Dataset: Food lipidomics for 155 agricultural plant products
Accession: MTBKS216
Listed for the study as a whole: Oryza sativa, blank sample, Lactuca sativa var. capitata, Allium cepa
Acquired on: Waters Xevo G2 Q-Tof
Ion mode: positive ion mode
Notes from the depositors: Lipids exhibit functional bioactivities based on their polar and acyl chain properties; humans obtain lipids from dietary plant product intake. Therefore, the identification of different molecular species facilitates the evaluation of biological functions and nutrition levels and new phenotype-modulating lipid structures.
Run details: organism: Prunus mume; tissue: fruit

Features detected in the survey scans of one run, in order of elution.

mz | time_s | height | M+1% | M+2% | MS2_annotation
842.7005 | 340 | 7.9e3 | 48 | 17 |
397.3829 | 340 | 3.7e3 | - | - |
758.5661 | 340 | 1.9e3 | - | - |
854.6838 | 340 | 1.0e5 | 60 | 20 | *OCC1OC(OC2CCC3(C)C(=CCC4C3CCC3(C)C(C(C)CCC(CC)C(C)C)CCC43)C2)C(O)C(O)C1O with * = one 18:3 acyl chain, C53H88O7 [M+NH4]+
840.6885 | 340 | 1.5e4 | 54 | - |
652.6270 | 340 | 6.8e3 | 60 | 9 |
915.5570 | 340 | 1.5e3 | 69 | - |
682.6325 | 342 | 2.5e4 | 47 | 11 |
652.6175 | 342 | 6.6e3 | 62 | 10 |
822.6796 | 342 | 3.7e3 | 56 | - |
841.6602 | 342 | 1.8e3 | - | - |
688.4866 | 342 | 1.7e3 | - | - |
1044.7707 | 343 | 1.7e4 | 70 | 22 |
1049.7239 | 343 | 1.7e3 | - | - |
872.7150 | 345 | 2.8e4 | 61 | 20 | C50H97NO10 [M+H]+
664.5858 | 345 | 3.1e3 | 58 | 15 |
710.6639 | 345 | 2.8e3 | 42 | 9 |
894.6967 | 346 | 3.4e3 | 59 | 23 |
628.5664 | 347 | 1.6e3 | - | - |
614.5705 | 348 | 9.5e3 | 48 | - |
628.5808 | 348 | 1.5e3 | - | - |
619.5264 | 349 | 1.6e3 | - | - |
532.4723 | 349 | 3.1e3 | 40 | - |
887.5655 | 349 | 1.5e3 | 53 | - |
842.6866 | 349 | 2.1e3 | 68 | - |
515.4442 | 350 | 1.6e3 | - | - |
1052.7754 | 350 | 2.4e3 | 66 | - |
1052.7880 | 351 | 2.4e3 | - | - |
959.6235 | 351 | 5.0e3 | 65 | 26 |
830.6817 | 352 | 5.9e3 | 48 | 16 |
654.6381 | 352 | 2.7e3 | 30 | - |
688.4894 | 352 | 1.7e3 | - | - |
391.2839 | 352 | 1.7e3 | - | - |
517.2941 | 353 | 2.3e4 | 34 | 99 |
579.5326 | 353 | 1.9e4 | 40 | 9 |
684.6471 | 353 | 1.0e4 | 42 | 9 |
656.6142 | 353 | 2.2e3 | - | - |
439.3557 | 355 | 4.9e3 | 30 | 9 |
876.6914 | 355 | 1.6e3 | - | - |
854.7060 | 356 | 1.0e4 | 62 | - |
696.6473 | 356 | 1.0e4 | 53 | 11 |
666.6373 | 356 | 9.8e3 | 38 | - |
736.6231 | 356 | 2.2e3 | 48 | - |
861.6517 | 356 | 2.0e3 | - | - |
856.7009 | 357 | 3.7e4 | 56 | 16 |
1046.7851 | 358 | 1.9e4 | 68 | 28 |
397.3830 | 358 | 1.5e3 | - | - |
886.7311 | 360 | 5.1e3 | 57 | - |
758.5658 | 361 | 1.6e3 | - | - |
818.6844 | 361 | 1.1e4 | 59 | 15 |
823.6448 | 363 | 1.6e3 | 64 | - |
831.6863 | 363 | 5.5e3 | 34 | - |
748.6164 | 363 | 1.6e3 | - | - |
666.6019 | 363 | 3.2e3 | 50 | - |
828.6493 | 363 | 1.6e3 | - | - |
832.6860 | 364 | 1.9e3 | - | - |
830.6846 | 364 | 1.0e4 | - | - |
835.6418 | 364 | 1.8e3 | 49 | 24 |
391.2853 | 364 | 1.8e3 | - | - |
561.4852 | 365 | 1.6e3 | 45 | - |
839.6620 | 366 | 1.6e3 | - | - |
698.6581 | 367 | 4.9e3 | 34 | 5 |
1072.7993 | 367 | 4.2e3 | - | - |
668.6508 | 367 | 3.3e3 | - | - |
871.5703 | 368 | 1.0e5 | 64 | 22 |
1022.7846 | 370 | 2.3e4 | 62 | 18 | C59H108NO12+
688.4923 | 370 | 1.6e3 | - | - |
832.6994 | 371 | 1.0e5 | 56 | 18 | Sitoindoside I, C51H90O7 [M+NH4]+
397.3825 | 371 | 1.5e4 | 27 | - |
710.6610 | 371 | 8.8e3 | - | - |
401.2879 | 371 | 5.6e3 | 27 | - |
680.6523 | 371 | 5.3e3 | 45 | - |
837.6538 | 371 | 3.9e3 | - | - |
706.6027 | 371 | 1.8e3 | - | - |
1048.7995 | 373 | 1.5e4 | 63 | 19 |
839.6510 | 373 | 6.9e3 | 48 | 16 |
838.6480 | 373 | 4.2e3 | - | - |
188.9547 | 373 | 1.5e3 | - | - |
867.6921 | 374 | 2.9e3 | - | - |
900.7446 | 374 | 2.2e3 | - | - |
865.6666 | 376 | 1.9e4 | 53 | 15 |
864.6583 | 376 | 5.7e3 | - | - |
858.7110 | 377 | 3.5e3 | 82 | 25 |
642.5984 | 377 | 2.8e3 | - | - |
608.5624 | 377 | 1.8e3 | 38 | - |
657.5840 | 377 | 1.8e3 | - | - |
439.3582 | 378 | 5.0e3 | 33 | - |
554.4408 | 380 | 2.1e3 | 26 | - |
682.5966 | 380 | 1.5e3 | - | - |
1030.7943 | 380 | 1.4e3 | 83 | - |
712.6717 | 381 | 2.8e3 | - | - |
554.5498 | 381 | 2.1e3 | 32 | - |
560.5025 | 381 | 1.1e4 | 39 | 8 |
712.6814 | 381 | 2.7e3 | 66 | 18 |
682.6672 | 381 | 1.9e3 | 48 | - |
543.4756 | 382 | 3.1e3 | 26 | - |
537.5236 | 382 | 1.6e3 | - | - |
838.6395 | 382 | 1.6e3 | - | - |
607.5661 | 382 | 2.2e3 | - | - |
1074.8140 | 383 | 3.1e3 | 89 | - |
1024.7985 | 385 | 1.3e4 | 61 | 20 | C59H110NO12+
1030.7544 | 386 | 1.6e3 | - | - |
708.6106 | 387 | 4.7e3 | 54 | 17 |
1029.7608 | 387 | 2.3e3 | - | - |
391.2837 | 387 | 1.9e3 | - | - |
553.4379 | 387 | 6.1e3 | - | - |
758.5576 | 388 | 2.0e3 | - | - |
552.4324 | 389 | 2.8e3 | - | - |
734.6419 | 390 | 2.1e3 | - | - |
610.5231 | 390 | 1.5e3 | - | - |
636.5898 | 390 | 2.0e3 | - | - |
425.3768 | 390 | 1.6e3 | - | - |
772.2709 | 391 | 1.6e3 | - | - |
756.5519 | 392 | 2.0e3 | - | - |
829.7039 | 393 | 2.1e3 | 57 | 26 |
734.6290 | 393 | 1.7e3 | 66 | - |
584.5609 | 393 | 1.6e3 | - | - |
1050.8166 | 393 | 3.9e3 | - | - |
1051.8201 | 394 | 2.8e3 | 43 | - |
215.0178 | 394 | 1.5e3 | - | - |
547.5097 | 397 | 1.6e3 | - | - |
1076.8308 | 397 | 4.0e3 | 54 | 20 |
860.7296 | 398 | 1.2e4 | 60 | - | C53H98NO7+
862.7481 | 398 | 2.9e3 | - | - |
865.6788 | 400 | 2.5e3 | - | - |
866.6778 | 401 | 2.0e3 | - | - |
867.6811 | 401 | 2.4e3 | 40 | - |
685.6099 | 402 | 2.5e3 | - | - |
1465.9869 | 403 | 1.5e3 | - | - |
686.6131 | 403 | 1.4e3 | - | - |
684.6107 | 403 | 5.4e3 | - | - |
574.5180 | 404 | 2.0e3 | - | - |
1464.9928 | 406 | 1.5e3 | - | - |
871.5782 | 406 | 1.7e3 | - | - |
710.6313 | 407 | 1.9e3 | - | - |
596.5903 | 408 | 2.0e3 | - | - |
612.5900 | 408 | 1.5e3 | 46 | - |
1052.8326 | 409 | 4.2e3 | 58 | 19 |
717.6657 | 409 | 1.6e3 | - | - |
596.5933 | 410 | 1.7e3 | - | - |
736.6433 | 412 | 2.4e3 | 68 | 19 |
588.5334 | 413 | 2.6e4 | 44 | 10 | C38H70NO3+
571.5076 | 414 | 6.4e3 | 38 | 10 |
630.5727 | 414 | 4.7e3 | 32 | - |
629.5578 | 414 | 4.1e3 | - | - |
616.5686 | 414 | 1.7e3 | - | - |
409.3805 | 419 | 2.5e3 | - | - |
846.2963 | 419 | 1.6e3 | 78 | 86 |
410.3816 | 419 | 1.5e3 | - | - |
149.0236 | 421 | 1.5e3 | - | - |
215.0163 | 422 | 1.5e3 | - | - |
614.5500 | 423 | 2.6e3 | 34 | - |
535.4289 | 424 | 1.6e3 | 54 | - |
888.7640 | 426 | 2.0e3 | 69 | - |
812.6565 | 427 | 2.3e3 | 82 | - |
698.5850 | 427 | 1.7e3 | - | - |
602.5533 | 427 | 2.1e3 | - | - |
716.6668 | 428 | 4.0e3 | 53 | 13 |
712.6442 | 429 | 2.7e3 | 43 | - |
768.6640 | 429 | 2.4e3 | 27 | - |
850.6611 | 429 | 1.5e3 | - | - |
931.7529 | 430 | 2.1e3 | - | - |
890.7207 | 431 | 1.7e4 | 57 | - |
932.7665 | 431 | 2.5e3 | 73 | 22 |
1080.8576 | 432 | 1.6e3 | 86 | - |
585.5250 | 434 | 2.9e3 | 31 | - |
822.6481 | 434 | 2.1e3 | - | - |
602.5478 | 434 | 1.3e4 | 47 | 8 |
644.5883 | 434 | 1.6e3 | - | - |
850.6750 | 436 | 4.0e3 | - | - |
823.6561 | 436 | 4.4e3 | 46 | 15 |
651.4053 | 437 | 5.5e3 | 44 | 102 |
840.7048 | 437 | 3.2e3 | - | - |
848.6653 | 437 | 4.1e3 | - | - |
841.7103 | 437 | 1.8e3 | 45 | - |
849.6722 | 438 | 6.6e3 | - | - |
624.6266 | 438 | 4.2e3 | 40 | - |
391.2821 | 438 | 1.7e3 | 31 | - |
866.7268 | 442 | 2.5e3 | - | - |
616.5643 | 443 | 2.4e5 | 46 | 11 | C40H74NO3+
599.5382 | 443 | 4.6e4 | 43 | 10 |
1215.0993 | 443 | 4.2e4 | 84 | 38 |
657.5895 | 443 | 2.9e4 | - | - | C42H77N2O3+
658.6021 | 443 | 2.8e4 | 38 | - |
644.5942 | 443 | 9.8e3 | - | - |
686.6070 | 443 | 6.0e3 | 53 | - |
630.5799 | 443 | 4.9e3 | 45 | - |
733.6523 | 443 | 2.7e3 | - | - |
621.5195 | 443 | 2.5e3 | - | - |
746.6588 | 443 | 2.0e3 | - | - |
892.7386 | 447 | 1.4e4 | 65 | 31 | C57H98NO6+
784.7294 | 448 | 3.0e3 | - | - |
642.5827 | 450 | 1.7e3 | - | - |
692.5945 | 452 | 1.5e3 | - | - |
704.6337 | 453 | 6.0e3 | 50 | 16 |
842.7222 | 453 | 3.7e3 | 55 | - |
300.2889 | 455 | 2.2e3 | - | - |
578.5875 | 455 | 2.0e3 | - | - |
630.5802 | 455 | 1.6e4 | 40 | 10 |
613.5522 | 455 | 3.7e3 | 53 | - |
